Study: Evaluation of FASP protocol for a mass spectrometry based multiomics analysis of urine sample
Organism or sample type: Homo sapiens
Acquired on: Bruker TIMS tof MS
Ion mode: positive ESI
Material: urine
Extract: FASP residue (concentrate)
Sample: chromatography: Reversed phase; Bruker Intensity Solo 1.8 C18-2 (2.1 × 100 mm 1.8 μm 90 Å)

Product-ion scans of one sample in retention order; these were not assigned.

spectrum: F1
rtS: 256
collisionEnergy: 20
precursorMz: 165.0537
data:
- [45.235, 23.07]
- [48.495, 23.07]
- [108.224, 23.07]
- [119.045, 100.00]

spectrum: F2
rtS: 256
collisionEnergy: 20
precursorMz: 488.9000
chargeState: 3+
data:
- [43.018, 60.55]
- [44.050, 38.04]
- [61.058, 6.34]
- [69.033, 24.65]
- [105.194, 6.34]
- [136.079, 28.88]
- [138.550, 7.04]
- [167.081, 17.60]
- [221.135, 9.86]
- [226.017, 43.65]
- [235.013, 30.27]
- [243.048, 30.27]
- [284.022, 16.20]
- [287.055, 17.60]
- [297.524, 6.34]
- [334.087, 39.43]
- [339.089, 26.05]
- [357.143, 21.13]
- [358.181, 40.14]
- [376.181, 15.49]
- [461.919, 15.49]
- [473.246, 23.24]
- [480.199, 23.24]
- [491.300, 33.11]
- [521.784, 19.71]
- [523.693, 9.16]
- [554.270, 68.31]
- [578.297, 100.00]
- [578.798, 36.62]
- [704.390, 18.31]
- [816.079, 6.34]
- [1218.963, 6.34]

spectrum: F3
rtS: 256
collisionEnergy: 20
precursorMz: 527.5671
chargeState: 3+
data:
- [43.017, 35.45]
- [45.035, 70.90]
- [57.032, 36.08]
- [60.055, 31.64]
- [85.027, 100.00]
- [97.028, 60.11]
- [104.055, 31.01]
- [114.056, 34.81]
- [115.038, 25.95]
- [145.050, 66.46]
- [153.065, 37.35]
- [175.086, 50.00]
- [177.997, 31.64]
- [186.111, 29.13]
- [217.032, 25.95]
- [221.091, 46.19]
- [227.101, 42.41]
- [245.076, 29.74]
- [247.091, 36.08]
- [248.144, 31.64]
- [299.088, 29.13]
- [312.160, 41.77]
- [354.014, 26.59]
- [400.702, 28.49]
- [409.213, 28.49]
- [452.081, 36.08]
- [461.540, 30.37]
- [466.742, 100.00]
- [467.249, 50.63]
- [530.255, 31.01]
- [547.767, 47.46]
- [548.265, 27.86]
- [572.268, 27.22]
- [628.795, 46.19]
- [629.297, 50.63]
- [631.752, 34.18]

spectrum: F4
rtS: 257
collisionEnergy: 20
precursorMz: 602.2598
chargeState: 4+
data:
- [43.018, 28.42]
- [61.032, 31.81]
- [62.034, 32.40]
- [84.081, 38.65]
- [102.057, 38.65]
- [117.036, 28.98]
- [127.039, 44.90]
- [134.042, 32.96]
- [139.082, 34.08]
- [145.049, 35.23]
- [154.049, 29.54]
- [158.048, 35.23]
- [182.082, 65.33]
- [183.047, 32.40]
- [245.075, 51.12]
- [263.088, 47.73]
- [287.086, 38.65]
- [290.140, 27.83]
- [420.126, 27.27]
- [476.221, 28.42]
- [478.567, 35.23]
- [480.468, 39.21]
- [480.718, 26.71]
- [520.982, 51.12]
- [533.260, 31.25]
- [563.775, 27.27]
- [586.942, 54.54]
- [587.005, 40.33]
- [640.629, 28.42]
- [640.959, 28.98]
- [641.294, 27.27]
- [694.306, 100.00]
- [694.641, 63.62]
- [694.978, 54.54]
- [695.301, 31.81]
- [748.329, 30.10]

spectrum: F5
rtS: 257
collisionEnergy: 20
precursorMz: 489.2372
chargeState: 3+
data:
- [57.078, 45.04]
- [84.080, 35.13]
- [89.085, 8.11]
- [128.070, 45.04]
- [145.049, 27.93]
- [152.070, 41.43]
- [201.914, 8.11]
- [204.088, 49.56]
- [208.080, 32.42]
- [215.628, 8.11]
- [226.139, 40.55]
- [245.077, 28.83]
- [268.151, 8.11]
- [270.072, 28.83]
- [272.054, 38.75]
- [278.600, 8.11]
- [293.240, 8.11]
- [299.976, 50.44]
- [353.169, 20.72]
- [371.177, 26.12]
- [408.060, 42.33]
- [431.553, 45.04]
- [489.241, 100.00]
- [491.338, 9.91]
- [518.550, 56.74]
- [531.252, 12.61]
- [551.184, 26.12]
- [578.303, 43.24]
- [578.878, 19.82]
- [579.293, 31.54]
- [840.380, 11.71]
- [868.422, 10.81]
- [929.297, 8.11]
- [1106.404, 8.11]
- [1248.598, 8.11]

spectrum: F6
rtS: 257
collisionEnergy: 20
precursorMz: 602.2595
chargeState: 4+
data:
- [53.040, 34.25]
- [55.019, 33.57]
- [61.030, 58.20]
- [69.034, 59.57]
- [127.040, 38.35]
- [139.087, 45.90]
- [145.049, 31.52]
- [158.044, 51.37]
- [182.081, 57.52]
- [210.125, 35.62]
- [211.108, 34.25]
- [221.090, 32.89]
- [227.067, 54.79]
- [245.078, 100.00]
- [246.073, 46.58]
- [263.086, 91.80]
- [287.089, 86.96]
- [366.091, 54.79]
- [402.114, 36.99]
- [420.119, 40.41]
- [456.255, 36.99]
- [480.726, 40.41]
- [532.588, 43.85]
- [546.592, 34.25]
- [561.500, 34.25]
- [561.747, 58.89]
- [586.272, 31.52]
- [651.301, 31.52]
- [655.248, 36.30]
- [694.646, 84.23]
- [717.862, 32.89]
- [748.617, 34.94]
- [797.926, 36.99]
- [852.885, 34.25]
- [879.399, 68.51]
- [1118.360, 33.57]

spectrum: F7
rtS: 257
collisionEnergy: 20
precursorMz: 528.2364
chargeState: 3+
data:
- [69.038, 27.44]
- [71.048, 18.14]
- [82.065, 17.15]
- [85.028, 36.77]
- [99.045, 25.00]
- [127.038, 42.65]
- [136.076, 17.15]
- [142.032, 20.59]
- [145.017, 22.06]
- [149.072, 19.60]
- [163.061, 25.98]
- [171.061, 18.14]
- [173.090, 26.95]
- [174.135, 17.15]
- [178.033, 34.30]
- [183.086, 18.14]
- [184.107, 20.09]
- [202.117, 19.12]
- [203.081, 28.44]
- [220.027, 17.15]
- [268.104, 19.12]
- [291.233, 18.14]
- [298.053, 29.42]
- [315.177, 17.65]
- [409.207, 29.42]
- [419.866, 24.02]
- [466.742, 100.00]
- [487.257, 17.65]
- [530.222, 17.65]
- [547.772, 49.02]
- [548.276, 21.57]
- [628.800, 22.55]
- [629.295, 36.28]
- [689.369, 19.60]
- [700.807, 24.51]
- [932.466, 19.12]

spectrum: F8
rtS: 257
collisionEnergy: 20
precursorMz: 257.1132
data:
- [43.018, 100.00]
- [45.033, 52.93]
- [57.070, 86.77]
- [83.068, 61.77]
- [97.437, 13.23]
- [108.044, 76.46]
- [115.440, 13.23]
- [123.747, 13.23]
- [125.072, 47.07]
- [126.054, 29.42]
- [130.052, 57.37]
- [146.025, 45.58]
- [195.147, 54.39]
- [220.061, 50.00]
- [229.049, 51.46]
- [230.250, 77.93]
- [255.447, 13.23]
- [257.115, 50.00]

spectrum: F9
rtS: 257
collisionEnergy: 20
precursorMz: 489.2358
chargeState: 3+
data:
- [42.209, 13.84]
- [44.049, 29.22]
- [49.644, 13.84]
- [90.336, 13.84]
- [140.082, 69.24]
- [145.047, 76.90]
- [154.094, 52.29]
- [161.647, 13.84]
- [175.269, 13.84]
- [183.623, 13.84]
- [191.027, 47.68]
- [191.753, 13.84]
- [191.881, 44.60]
- [194.047, 50.78]
- [205.120, 100.00]
- [216.032, 26.15]
- [237.133, 55.37]
- [310.114, 35.38]
- [315.091, 26.15]
- [334.975, 61.52]
- [351.063, 13.84]
- [370.215, 36.91]
- [386.175, 47.68]
- [402.034, 13.84]
- [410.232, 70.75]
- [417.335, 13.84]
- [432.231, 16.92]
- [432.540, 75.39]
- [436.665, 13.84]
- [471.216, 24.61]
- [494.749, 63.09]
- [523.672, 81.54]
- [577.566, 30.76]
- [578.298, 55.37]
- [578.794, 20.00]
- [857.421, 58.45]

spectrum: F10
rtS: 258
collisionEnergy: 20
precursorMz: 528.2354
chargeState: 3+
data:
- [55.018, 75.34]
- [69.032, 76.71]
- [85.029, 100.00]
- [116.070, 83.54]
- [121.061, 64.40]
- [136.075, 45.21]
- [137.078, 54.79]
- [139.088, 49.32]
- [140.081, 60.25]
- [144.112, 52.05]
- [145.049, 60.25]
- [162.023, 53.42]
- [165.048, 78.08]
- [181.061, 47.95]
- [182.080, 50.68]
- [212.962, 52.05]
- [229.082, 52.05]
- [265.079, 49.32]
- [270.141, 65.77]
- [359.202, 47.95]
- [398.556, 53.42]
- [412.055, 65.77]
- [434.065, 50.68]
- [466.763, 60.25]
- [467.238, 90.43]
- [478.743, 60.25]
- [482.230, 54.79]
- [505.752, 94.53]
- [521.252, 60.25]
- [547.772, 71.24]
- [548.776, 50.68]
- [610.779, 72.61]
- [709.816, 69.87]
- [710.720, 47.95]
- [773.375, 50.68]
- [933.463, 71.24]

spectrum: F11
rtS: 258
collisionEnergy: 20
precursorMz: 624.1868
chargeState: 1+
data:
- [57.034, 22.64]
- [111.043, 22.64]
- [126.053, 25.15]
- [129.099, 24.52]
- [138.057, 20.13]
- [144.062, 22.01]
- [144.086, 19.49]
- [171.086, 25.15]
- [186.074, 78.61]
- [194.773, 5.66]
- [204.085, 100.00]
- [206.092, 29.57]
- [266.057, 23.27]
- [267.059, 13.21]
- [362.136, 22.01]
- [422.065, 15.72]
- [455.133, 14.47]
- [468.046, 13.21]
- [503.199, 13.21]
- [532.997, 5.66]
- [540.181, 35.23]
- [602.753, 11.95]

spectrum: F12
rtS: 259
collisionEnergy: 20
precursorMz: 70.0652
data:
- [41.039, 100.00]
- [55.936, 67.38]
- [60.894, 19.57]
- [70.065, 78.27]
